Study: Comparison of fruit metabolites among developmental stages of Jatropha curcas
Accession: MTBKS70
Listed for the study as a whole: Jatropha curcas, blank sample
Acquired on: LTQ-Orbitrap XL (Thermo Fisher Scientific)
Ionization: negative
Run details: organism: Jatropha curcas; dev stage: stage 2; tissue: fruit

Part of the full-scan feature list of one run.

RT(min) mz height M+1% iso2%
17.83 566.025 2.3e5 50 -
17.83 593.149 2.0e5 - -
17.83 728.268 1.7e5 - -
17.86 492.035 6.7e5 46 -
17.86 538.185 1.8e5 35 -
17.86 557.019 1.5e5 42 -
17.86 483.029 1.3e5 - -
17.86 526.155 1.3e5 - -
17.89 513.050 1.8e5 - -
17.89 431.118 1.6e5 - -
17.89 699.103 1.0e5 - -
17.92 706.576 8.2e5 51 -
17.92 829.072 3.8e5 37 -
17.92 743.202 2.7e5 41 17
17.92 347.007 2.5e5 - -
17.92 389.144 2.4e5 - -
17.92 611.159 2.2e5 27 -
17.95 769.123 2.5e5 44 -
17.95 1414.160 1.5e5 65 -
17.95 962.496 1.4e5 - -
17.95 1049.287 1.2e5 - -
17.98 642.232 7.0e5 28 -
17.98 587.254 5.6e5 28 -
17.98 513.092 3.0e5 23 61
17.98 473.186 2.4e5 - -
17.98 329.100 1.7e5 - -
17.98 273.003 1.1e5 - -
17.98 339.129 1.0e5 - -
17.98 819.087 9.9e4 - -
18.01 564.055 4.2e5 49 -
18.01 541.053 3.6e5 58 -
18.01 491.045 3.5e5 22 -
18.01 943.196 3.1e5 34 -
18.01 645.071 2.1e5 39 -
18.01 1083.113 2.1e5 59 -
18.01 998.175 1.6e5 45 -
18.01 627.154 1.6e5 48 -
18.04 765.186 1.8e5 - -
18.07 401.108 2.6e5 - -
18.07 559.222 2.1e5 - -
18.07 379.160 1.0e5 - -
18.10 425.165 4.3e5 - -
18.10 671.064 3.8e5 30 -
18.10 395.191 2.5e5 17 -
18.10 984.195 2.5e5 - -
18.10 475.032 2.1e5 - -
18.10 341.087 1.0e5 - -
18.10 285.061 1.0e5 - -
18.12 950.088 5.6e5 - -
18.12 399.024 1.9e5 - -
18.12 576.038 1.8e5 79 -
18.12 1135.072 1.8e5 57 -
18.12 855.056 1.6e5 - -
18.12 1154.085 1.5e5 - -
18.15 589.118 3.7e5 28 -
18.15 732.061 3.2e5 64 -
18.15 461.165 2.3e5 21 -
18.15 773.227 2.0e5 32 -
18.15 793.186 1.9e5 76 -
18.15 623.123 1.9e5 32 -
18.15 403.123 1.1e5 - -
18.15 445.098 1.0e5 - -
18.18 1053.067 1.5e5 46 -
18.18 580.040 1.3e5 41 -
18.21 417.139 2.2e5 - -
18.21 199.061 1.7e5 - -
18.21 475.534 1.2e5 - -
18.23 930.258 1.0e6 45 15
18.23 801.118 3.8e5 39 59
18.23 387.165 3.1e5 - -
18.23 672.319 2.8e5 27 -
18.23 723.191 2.7e5 51 -
18.23 461.108 1.9e5 - -
18.23 581.128 1.8e5 - -
18.23 491.118 1.4e5 - -
18.23 649.137 1.3e5 37 -
18.23 679.116 1.0e5 - -
18.26 617.126 5.5e5 29 27
18.26 562.040 5.2e5 53 -
18.26 339.108 2.0e5 - -
18.26 644.145 1.7e5 36 -
18.26 1159.289 1.7e5 76 -
18.26 553.034 1.3e5 - -
18.26 671.144 1.3e5 - -
18.26 699.584 1.1e5 - -
18.26 989.109 1.1e5 41 -
18.29 1113.124 2.0e5 54 -
18.29 650.794 1.0e5 125 -
18.29 1138.075 1.0e5 - -
18.32 163.040 6.0e5 - -
18.32 581.163 2.5e5 - -
18.32 441.160 2.4e5 - -
18.32 907.249 1.7e5 - -
18.32 419.155 1.2e5 - -
18.32 333.118 1.1e5 - -
18.32 1133.057 1.1e5 43 -
18.35 325.092 4.8e5 19 -
18.35 371.098 4.1e5 - -
18.35 1018.245 1.8e5 69 -
18.35 566.025 1.6e5 78 -
18.35 699.082 1.3e5 - -
18.35 739.185 1.2e5 - -
18.35 421.171 1.2e5 - -
18.35 785.196 1.1e5 39 -
18.35 472.064 1.0e5 - -
18.37 1047.259 5.8e5 47 -
18.37 501.079 4.0e5 19 34
18.37 814.212 3.6e5 43 -
18.37 663.192 2.3e5 38 -
18.37 1231.224 1.5e5 63 -
18.37 528.098 1.3e5 - -
18.37 791.202 9.8e4 - -
18.40 865.197 6.4e5 52 11
18.40 774.187 6.3e5 42 9
18.40 345.061 5.4e5 16 -
18.40 511.108 3.9e5 24 -
18.40 755.275 3.4e5 41 -
18.40 744.080 2.8e5 84 -
18.40 685.072 2.5e5 27 57
18.40 931.213 2.4e5 49 -
18.40 427.181 2.3e5 - -
18.40 167.035 2.0e5 - -
18.40 287.077 1.1e5 - -
18.43 337.102 3.3e5 - -
18.43 337.079 2.2e5 - -
18.43 1203.297 2.0e5 110 23
18.43 951.487 1.7e5 48 -
18.43 719.276 1.5e5 - -
18.43 913.130 1.4e5 99 -
18.43 1489.166 1.1e5 66 -
18.45 1307.182 1.6e5 61 39
18.45 1082.179 1.2e5 107 -
18.45 373.069 1.0e5 - -
18.45 675.151 1.0e5 - -
18.48 1013.291 9.6e5 53 12
18.48 844.241 7.0e5 66 -
18.48 173.045 4.8e5 - -
18.48 517.155 4.7e5 32 -
18.48 675.693 4.2e5 - -
18.48 1013.793 3.7e5 138 -
18.48 119.050 3.4e5 - -
18.48 1325.266 3.2e5 61 25
18.48 697.173 2.6e5 24 -
18.48 435.059 1.9e5 - -
18.48 821.176 1.5e5 - -
18.48 1077.296 1.4e5 112 -
18.48 163.037 1.2e5 - -
18.48 1169.279 1.2e5 167 -
18.51 662.130 6.6e5 66 -
18.51 337.085 6.1e5 14 -
18.51 831.179 4.8e5 97 -
18.51 1000.228 4.5e5 95 -
18.51 725.265 3.7e5 36 -
18.51 1167.418 3.2e5 62 19
18.51 400.088 1.8e5 - -
18.51 623.160 1.1e5 - -
18.51 190.054 1.1e5 - -
18.51 822.137 1.0e5 76 -
18.51 337.073 9.8e4 - -
18.54 557.061 4.8e5 26 68
18.54 699.249 2.8e5 37 -
18.54 513.160 2.2e5 - -
18.54 1437.779 1.8e5 72 39
18.54 493.080 1.7e5 55 -
18.54 947.244 1.3e5 55 -
18.54 1321.197 1.1e5 - -
18.56 361.149 3.5e5 - -
18.56 654.040 2.7e5 54 -
18.56 998.175 2.4e5 36 -
18.56 685.043 1.2e5 - -
18.59 983.098 8.4e5 46 -
18.59 175.061 4.5e5 - -
18.59 1153.259 2.3e5 70 -
18.62 950.088 5.4e5 - -
18.62 609.144 4.5e5 28 -
18.62 305.077 2.3e5 - -
18.62 427.181 1.5e5 - -
18.62 498.292 1.0e5 - -
18.65 431.118 3.7e5 16 -
18.65 655.150 2.0e5 30 -
18.65 215.032 1.3e5 - -
18.65 387.224 1.0e5 - -
18.68 404.149 8.0e5 21 4
18.68 977.109 1.3e5 - -
18.68 300.192 1.3e5 - -
18.68 817.072 1.2e5 36 -
18.68 1049.287 1.0e5 - -
18.71 395.191 8.6e5 18 -
18.71 891.196 4.1e5 48 -
18.71 575.030 3.6e5 74 -
18.71 422.159 3.2e5 18 -
18.71 1152.071 2.7e5 - -
18.71 603.061 2.4e5 29 -
18.71 773.082 2.1e5 - -
18.71 443.082 1.8e5 - -
18.71 775.087 1.1e5 64 -
18.71 698.294 1.1e5 - -
18.71 1319.648 1.0e5 - -
18.71 949.056 1.0e5 - -
18.74 391.124 2.0e5 - -
